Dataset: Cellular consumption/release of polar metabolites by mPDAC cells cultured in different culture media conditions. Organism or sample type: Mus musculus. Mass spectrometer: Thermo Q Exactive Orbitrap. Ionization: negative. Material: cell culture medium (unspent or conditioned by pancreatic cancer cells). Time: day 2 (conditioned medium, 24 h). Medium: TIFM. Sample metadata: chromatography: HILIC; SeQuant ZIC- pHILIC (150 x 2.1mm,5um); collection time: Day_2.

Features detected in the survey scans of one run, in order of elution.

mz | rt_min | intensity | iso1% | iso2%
414.879 | 12.16 | 4.7e4 | - | -
293.178 | 12.16 | 4.3e4 | - | -
231.943 | 12.16 | 2.7e4 | - | -
339.203 | 12.16 | 2.2e4 | - | -
157.125 | 12.16 | 2.1e4 | - | -
115.922 | 12.16 | 2.0e4 | - | -
76.971 | 12.18 | 1.8e5 | - | -
252.886 | 12.18 | 1.7e5 | - | -
411.093 | 12.18 | 1.0e5 | 18 | -
132.925 | 12.18 | 1.0e5 | - | -
332.862 | 12.18 | 4.1e4 | - | -
159.490 | 12.18 | 3.9e4 | - | -
350.864 | 12.18 | 3.8e4 | - | -
314.891 | 12.18 | 3.2e4 | - | -
184.970 | 12.18 | 3.2e4 | - | -
154.063 | 12.18 | 3.0e4 | - | -
127.012 | 12.18 | 2.6e4 | - | -
134.974 | 12.18 | 2.5e4 | - | -
122.010 | 12.18 | 2.5e4 | - | -
499.153 | 12.18 | 2.4e4 | - | -
220.025 | 12.18 | 2.0e4 | - | -
272.885 | 12.20 | 1.1e5 | - | -
325.187 | 12.20 | 3.5e4 | - | -
311.171 | 12.20 | 3.4e4 | - | -
320.014 | 12.20 | 2.9e4 | - | -
149.010 | 12.20 | 2.8e4 | - | -
310.012 | 12.20 | 2.6e4 | - | -
362.061 | 12.20 | 2.5e4 | - | -
302.003 | 12.20 | 2.2e4 | - | -
236.931 | 12.20 | 2.1e4 | - | -
255.884 | 12.20 | 2.1e4 | - | -
474.178 | 12.22 | 4.5e4 | - | -
286.914 | 12.22 | 4.3e4 | - | -
78.919 | 12.22 | 4.3e4 | - | -
184.063 | 12.22 | 2.9e4 | - | -
155.948 | 12.22 | 2.8e4 | - | -
288.911 | 12.22 | 2.7e4 | - | -
270.105 | 12.22 | 2.2e4 | - | -
415.879 | 12.22 | 2.0e4 | - | -
137.942 | 12.24 | 5.2e4 | - | -
174.963 | 12.24 | 4.6e4 | - | -
140.920 | 12.24 | 2.7e4 | - | -
474.846 | 12.24 | 2.6e4 | - | -
208.936 | 12.26 | 2.4e5 | - | -
298.120 | 12.26 | 7.7e4 | - | -
188.095 | 12.26 | 3.9e4 | - | -
297.975 | 12.26 | 3.7e4 | - | -
234.923 | 12.26 | 3.5e4 | - | -
209.936 | 12.26 | 2.9e4 | - | -
120.013 | 12.26 | 2.8e4 | - | -
336.901 | 12.28 | 8.9e4 | - | -
195.908 | 12.28 | 8.3e4 | - | -
311.904 | 12.28 | 6.1e4 | - | -
334.965 | 12.28 | 2.3e4 | - | -
254.884 | 12.30 | 1.7e5 | - | -
124.008 | 12.30 | 9.0e4 | - | -
240.075 | 12.30 | 7.9e4 | - | -
80.917 | 12.30 | 4.8e4 | - | -
224.918 | 12.30 | 3.9e4 | - | -
142.918 | 12.30 | 3.3e4 | - | -
192.913 | 12.30 | 2.5e4 | - | -
140.967 | 12.30 | 2.2e4 | - | -
130.052 | 12.30 | 2.1e4 | - | -
133.993 | 12.30 | 2.1e4 | - | -
156.945 | 12.30 | 2.0e4 | - | -
154.949 | 12.32 | 2.0e5 | - | -
212.061 | 12.32 | 1.8e5 | - | -
116.929 | 12.32 | 1.1e5 | - | -
210.934 | 12.32 | 8.7e4 | - | -
205.037 | 12.32 | 5.7e4 | - | -
236.955 | 12.32 | 2.0e4 | - | -
147.041 | 12.34 | 6.3e4 | - | -
245.954 | 12.34 | 6.0e4 | - | -
238.130 | 12.34 | 3.7e4 | - | -
246.959 | 12.34 | 3.5e4 | - | -
201.967 | 12.34 | 3.1e4 | - | -
156.938 | 12.36 | 6.6e4 | - | -
94.984 | 12.36 | 5.7e4 | - | -
166.984 | 12.36 | 4.2e4 | - | -
159.492 | 12.36 | 3.5e4 | - | -
337.901 | 12.36 | 3.3e4 | - | -
478.889 | 12.36 | 2.6e4 | - | -
166.966 | 12.36 | 2.6e4 | - | -
87.046 | 12.36 | 2.2e4 | - | -
418.921 | 12.38 | 2.3e5 | 19 | 14
226.944 | 12.38 | 1.7e5 | - | -
400.911 | 12.38 | 1.4e5 | 26 | -
148.966 | 12.38 | 8.4e4 | - | -
496.899 | 12.38 | 6.0e4 | 25 | -
169.987 | 12.38 | 5.5e4 | - | -
138.981 | 12.38 | 3.2e4 | - | -
194.942 | 12.38 | 3.0e4 | - | -
113.025 | 12.38 | 2.4e4 | - | -
276.934 | 12.40 | 6.8e4 | - | -
255.094 | 12.40 | 2.6e4 | - | -
637.940 | 12.40 | 2.6e4 | - | -
634.136 | 12.40 | 2.5e4 | - | -
158.011 | 12.42 | 5.6e4 | - | -
306.069 | 12.42 | 4.7e4 | - | -
630.215 | 12.42 | 4.0e4 | - | -
